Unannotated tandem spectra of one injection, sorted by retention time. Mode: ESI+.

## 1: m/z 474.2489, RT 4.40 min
strong (>30%): 119.086
medium (5-30%): 111.044 120.091 129.055 133.065 135.080 147.065 149.060 429.190
weak (<5%): 83.050

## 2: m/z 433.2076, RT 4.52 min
strong (>30%): 155.070 433.207
medium (5-30%): 83.051 111.044 156.076 173.081 217.110 389.182
weak (<5%): 101.061 127.077

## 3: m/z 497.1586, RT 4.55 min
strong (>30%): 497.157
medium (5-30%): 133.066
weak (<5%): 107.087 117.012 118.067 121.102 151.077

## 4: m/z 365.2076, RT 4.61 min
strong (>30%): 365.208
medium (5-30%): 81.071 95.087 107.086 123.118 202.109 348.259
weak (<5%): 90.978 121.102 143.096

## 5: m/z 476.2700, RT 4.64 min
strong (>30%): 133.065 297.133
medium (5-30%): 119.087 134.068 279.122 298.136
weak (<5%): 111.046 129.056 135.081 151.077

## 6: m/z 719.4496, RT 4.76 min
strong (>30%): 719.449
medium (5-30%): 184.076 463.289 507.312
weak (<5%): 204.115 247.132 493.299 545.743 594.083 689.448

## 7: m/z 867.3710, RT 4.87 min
strong (>30%): 453.167
medium (5-30%): 437.193 454.170 455.169
weak (<5%): 438.197 454.111

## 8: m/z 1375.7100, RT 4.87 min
strong (>30%): 699.355 700.359
medium (5-30%): 537.304
weak (<5%): 365.110 538.315 699.244 701.376

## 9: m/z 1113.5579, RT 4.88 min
strong (>30%): 699.356 700.359
medium (5-30%): 537.304 701.363
weak (<5%): 119.086 365.105 538.306 700.191

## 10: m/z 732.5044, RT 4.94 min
strong (>30%): 318.300
medium (5-30%): 184.073 282.279 300.289 319.303
weak (<5%): 81.071 95.087 270.284 283.285 301.293

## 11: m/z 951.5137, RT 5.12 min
strong (>30%): 437.193 537.303 538.307
medium (5-30%): 438.196
weak (<5%): 439.199 539.314

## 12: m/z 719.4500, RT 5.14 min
strong (>30%): 184.073 719.450
medium (5-30%): 204.115 243.136 247.135 301.183 507.317 523.314
weak (<5%): 109.103 137.059

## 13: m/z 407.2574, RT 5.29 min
strong (>30%): 83.086 95.050 95.086 97.065 105.070 107.087 119.086 145.101 157.101 298.193

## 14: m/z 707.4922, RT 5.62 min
strong (>30%): 184.073 707.492
weak (<5%): 81.070 86.097 95.086 125.000 134.982 185.077 595.471 597.485

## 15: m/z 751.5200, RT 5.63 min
strong (>30%): 751.518
medium (5-30%): 184.073
weak (<5%): 81.071 86.098 95.087 107.087 109.102 137.060 277.184 571.477

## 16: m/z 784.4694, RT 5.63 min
strong (>30%): 184.073
medium (5-30%): 86.097 125.000 137.060 185.077 277.180 295.190 611.430 612.434 643.456

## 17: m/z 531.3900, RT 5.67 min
strong (>30%): 143.016 531.387
medium (5-30%): 89.006 115.021 161.027 329.214
weak (<5%): 119.086 144.020 330.217 447.347

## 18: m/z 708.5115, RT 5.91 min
strong (>30%): 383.140 439.203 495.266 496.269 551.328 607.391 663.453
medium (5-30%): 552.332 608.394 664.456

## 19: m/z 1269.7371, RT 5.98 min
strong (>30%): 607.291 608.294
medium (5-30%): 547.270 548.273
weak (<5%): 460.225 461.233 462.243 607.196 608.156 609.296

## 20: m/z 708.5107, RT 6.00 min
strong (>30%): 383.141 439.203 495.266 496.269 551.328 607.391 608.394 663.453
medium (5-30%): 552.332 664.457

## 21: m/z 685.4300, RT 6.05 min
strong (>30%): 685.435
medium (5-30%): 85.103 89.061 95.087 133.087 315.097 375.119 376.129 575.505
weak (<5%): 81.071

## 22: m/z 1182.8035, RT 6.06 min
strong (>30%): 439.204 495.266 496.269 551.328 607.391 663.454 664.455
medium (5-30%): 383.140 552.332 608.394

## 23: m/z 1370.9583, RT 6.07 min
strong (>30%): 439.203 495.266 551.328 607.391 663.453 664.457
medium (5-30%): 383.140 496.269 552.331 608.393

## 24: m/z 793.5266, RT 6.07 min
strong (>30%): 85.077
medium (5-30%): 131.083 184.073
weak (<5%): 81.071 86.080 93.071 95.087 107.087 109.103 335.258

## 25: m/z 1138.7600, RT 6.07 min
strong (>30%): 439.203 495.266 496.269 551.328 607.391 663.454 664.457
medium (5-30%): 383.141 552.331 608.394

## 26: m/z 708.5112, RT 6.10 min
strong (>30%): 439.203 495.266 496.269 551.328 607.391 663.453
medium (5-30%): 383.140 552.332 608.394 664.457

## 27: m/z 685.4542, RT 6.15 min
strong (>30%): 349.198 685.457
medium (5-30%): 81.071 95.087 109.103 350.204 405.224 575.502
weak (<5%): 89.061 406.237

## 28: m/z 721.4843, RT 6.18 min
strong (>30%): 721.488
medium (5-30%): 81.071 97.103 125.098 184.074 211.097 227.131 437.223 533.381 534.392

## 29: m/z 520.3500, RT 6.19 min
strong (>30%): 251.047 307.110 363.172 419.233 441.356
medium (5-30%): 89.061 311.300 364.176 442.365 475.305

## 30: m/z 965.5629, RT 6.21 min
strong (>30%): 267.113 279.113 295.108 327.098 687.266 688.270
medium (5-30%): 296.117 299.102 355.093 623.213

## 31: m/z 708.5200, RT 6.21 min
strong (>30%): 439.204 495.266 496.271 551.329 607.391 608.397 663.454
medium (5-30%): 134.982 383.141 552.331

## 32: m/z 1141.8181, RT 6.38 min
strong (>30%): 1141.817
weak (<5%): 177.086 589.800 592.971 615.407 796.997

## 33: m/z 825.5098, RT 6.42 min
strong (>30%): 825.510
medium (5-30%): 81.071 85.030 93.071 95.087 184.076 547.288 548.302
weak (<5%): 127.040 262.256

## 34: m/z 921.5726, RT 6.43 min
strong (>30%): 497.255 581.239 582.243 583.266 643.289 921.567
medium (5-30%): 498.266 522.239 549.226 625.273

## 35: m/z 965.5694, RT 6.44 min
strong (>30%): 267.113 279.113 295.107 327.097 687.265 688.268
medium (5-30%): 252.125 268.117 283.143 345.108

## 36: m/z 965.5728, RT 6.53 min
strong (>30%): 267.113 295.108 327.098 687.261 965.583
medium (5-30%): 279.112 283.143 360.132 688.265 709.340

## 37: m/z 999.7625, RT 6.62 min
strong (>30%): 313.180 553.389 554.391
medium (5-30%): 85.077 314.190
weak (<5%): 263.200 299.065 355.073 555.400 903.157

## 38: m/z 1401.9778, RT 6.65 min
strong (>30%): 533.254 592.268 593.275 594.280 871.572 872.575
medium (5-30%): 459.219 460.233 461.233 534.258

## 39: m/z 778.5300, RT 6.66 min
strong (>30%): 146.982 184.073
medium (5-30%): 86.097 283.263 595.470 596.473 719.462 778.539
weak (<5%): 125.000 720.466

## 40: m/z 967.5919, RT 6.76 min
strong (>30%): 967.597
medium (5-30%): 95.087 127.040 281.132 304.764 443.281 554.028 687.373 711.371 727.503

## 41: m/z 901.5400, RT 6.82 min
strong (>30%): 563.230 564.232 581.240 622.240 623.249 624.253
medium (5-30%): 591.239 605.248 621.251 625.269

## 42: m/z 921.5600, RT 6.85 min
strong (>30%): 497.255 498.258 581.239 582.244 643.273
medium (5-30%): 570.295 583.251 599.265 642.270 644.290

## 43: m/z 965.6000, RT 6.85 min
strong (>30%): 965.614
medium (5-30%): 97.030 405.145 519.300 681.361 682.360 683.376 685.390
weak (<5%): 347.101 385.107

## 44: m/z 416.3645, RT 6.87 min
strong (>30%): 151.075 416.365
medium (5-30%): 150.068 152.080 177.091 191.107 192.110
weak (<5%): 122.073 164.083 205.122

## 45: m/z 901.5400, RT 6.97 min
strong (>30%): 563.227 581.239 622.242 623.249 624.268
medium (5-30%): 277.185 535.245 564.231 591.263 625.278

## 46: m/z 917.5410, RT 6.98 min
strong (>30%): 561.213 579.224 580.227 621.233 639.245
medium (5-30%): 562.217 593.241 622.235 638.235 640.247

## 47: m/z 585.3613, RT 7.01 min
strong (>30%): 313.180 345.153
medium (5-30%): 263.202 312.179 314.184 346.156 347.151
weak (<5%): 295.173 315.182 345.113

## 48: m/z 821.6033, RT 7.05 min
strong (>30%): 821.603
medium (5-30%): 81.071 95.087 803.613 804.615
weak (<5%): 89.061 184.075 368.831 513.356 646.220

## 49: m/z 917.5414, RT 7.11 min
strong (>30%): 579.224 580.227 639.245
medium (5-30%): 533.229 561.213 562.217 621.234 622.250 638.234 640.247

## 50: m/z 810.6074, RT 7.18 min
strong (>30%): 810.606
medium (5-30%): 184.073 313.273
weak (<5%): 81.071 86.098 95.087 335.263 341.311 500.322 551.516

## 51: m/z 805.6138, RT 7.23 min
strong (>30%): 805.610
medium (5-30%): 86.098 146.982 184.073
weak (<5%): 81.071 158.084 622.496 623.507 655.547 656.560

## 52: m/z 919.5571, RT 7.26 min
strong (>30%): 267.149 641.260 642.264
medium (5-30%): 268.153 285.164 597.232 598.238 599.248 609.245 623.250

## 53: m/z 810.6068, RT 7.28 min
strong (>30%): 810.606
medium (5-30%): 184.073 313.274
weak (<5%): 81.071 86.098 95.087 146.983 500.329 539.295 551.513

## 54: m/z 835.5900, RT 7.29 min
strong (>30%): 81.071 313.273 337.273 575.513 835.582
medium (5-30%): 95.087 109.102 121.102 314.282 818.593

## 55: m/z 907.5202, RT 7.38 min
strong (>30%): 495.166 553.221 569.203 570.206 628.216 629.221 630.222
medium (5-30%): 496.171 541.208 597.196

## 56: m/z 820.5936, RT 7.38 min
strong (>30%): 820.591
weak (<5%): 81.071 95.087 109.103 117.092 184.076 294.723 409.271 488.590 803.603

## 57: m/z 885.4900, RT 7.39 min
strong (>30%): 547.234 548.237 607.254 608.258
medium (5-30%): 270.990 329.028 519.238 579.260 605.237 606.245

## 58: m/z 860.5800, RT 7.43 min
strong (>30%): 792.595 793.599
medium (5-30%): 375.251 635.464 794.603
weak (<5%): 81.071 335.263 636.478 792.385 814.589

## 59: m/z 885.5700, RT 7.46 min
strong (>30%): 547.234 548.237 607.254 608.258
medium (5-30%): 519.239 533.258 579.261 605.240 606.245 609.264

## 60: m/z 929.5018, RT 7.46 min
strong (>30%): 574.182 575.188 576.191 651.205 652.207
medium (5-30%): 591.184 592.187 619.178 792.596 793.596

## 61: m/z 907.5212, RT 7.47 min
strong (>30%): 495.166 496.169 553.221 569.203 570.206 628.216 629.221 630.220
medium (5-30%): 497.169 597.198

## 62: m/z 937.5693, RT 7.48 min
strong (>30%): 313.273 314.277 339.289 340.294 551.203 552.210 577.517 578.523 659.261 681.343

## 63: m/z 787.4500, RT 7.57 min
strong (>30%): 184.073 198.974
medium (5-30%): 86.097 125.000 185.077 787.450
weak (<5%): 184.051 299.201 435.198 608.561

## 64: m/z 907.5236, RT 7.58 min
strong (>30%): 553.221 554.224 569.203 628.217 629.224
medium (5-30%): 495.166 525.230 570.206 597.201 630.227

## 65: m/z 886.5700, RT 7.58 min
strong (>30%): 547.234 548.237 549.247 607.254 608.260 609.264
medium (5-30%): 475.211 519.248 520.252 606.245

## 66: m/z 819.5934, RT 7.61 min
strong (>30%): 801.579 819.591
medium (5-30%): 87.045 184.075 295.135 363.197 515.322 774.588 775.593 802.578

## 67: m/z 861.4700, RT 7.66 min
strong (>30%): 329.027 583.251 605.238 635.465 637.480 793.599 861.476
medium (5-30%): 270.986 636.467 792.596

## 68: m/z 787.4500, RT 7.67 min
strong (>30%): 184.073 198.974
medium (5-30%): 86.097 185.077 787.450
weak (<5%): 125.000 176.993 195.003 216.985 299.194

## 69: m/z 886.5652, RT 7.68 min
strong (>30%): 547.235 548.238 549.248 579.222 607.254 608.260 609.267 886.570
medium (5-30%): 475.211 580.245

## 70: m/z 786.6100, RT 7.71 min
strong (>30%): 184.073 198.974
medium (5-30%): 86.097 125.000 185.077
weak (<5%): 176.992 216.984 299.196 571.474 786.610

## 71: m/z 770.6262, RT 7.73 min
strong (>30%): 184.073 195.003 262.253
medium (5-30%): 81.071 86.097 95.087 125.002 263.256 280.263 572.539

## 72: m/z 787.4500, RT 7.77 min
strong (>30%): 184.073 198.974
medium (5-30%): 787.448
weak (<5%): 86.097 176.992 185.077 199.978 216.985 299.195 323.195

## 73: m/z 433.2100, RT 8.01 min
strong (>30%): 155.070 433.207
medium (5-30%): 111.046 129.056 156.076 173.081 217.107 389.180
weak (<5%): 83.050 127.077

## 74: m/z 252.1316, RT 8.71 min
strong (>30%): 252.131
medium (5-30%): 87.045 172.098 200.921 218.931 228.917 234.124
weak (<5%): 104.108 208.986 245.289

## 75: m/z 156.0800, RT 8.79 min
strong (>30%): 125.003 156.081
medium (5-30%): 97.008 106.992 111.969 113.964 131.974
weak (<5%): 78.998 115.966 126.955

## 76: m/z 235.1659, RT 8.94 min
strong (>30%): 130.086 213.922
medium (5-30%): 90.977 131.091 169.935 183.915 190.110 201.925 203.941 231.936

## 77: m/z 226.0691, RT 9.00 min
strong (>30%): 90.977 158.081
medium (5-30%): 155.059 163.943 165.044 170.083 181.953 184.971 208.064 208.946

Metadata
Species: Zea mays
Acquired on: Q-Exactive
Study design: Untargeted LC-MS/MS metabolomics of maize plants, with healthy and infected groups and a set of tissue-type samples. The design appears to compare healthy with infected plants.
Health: infected
Method: Q-Exactive LC-MS/MS
Title: 3D-Maize I
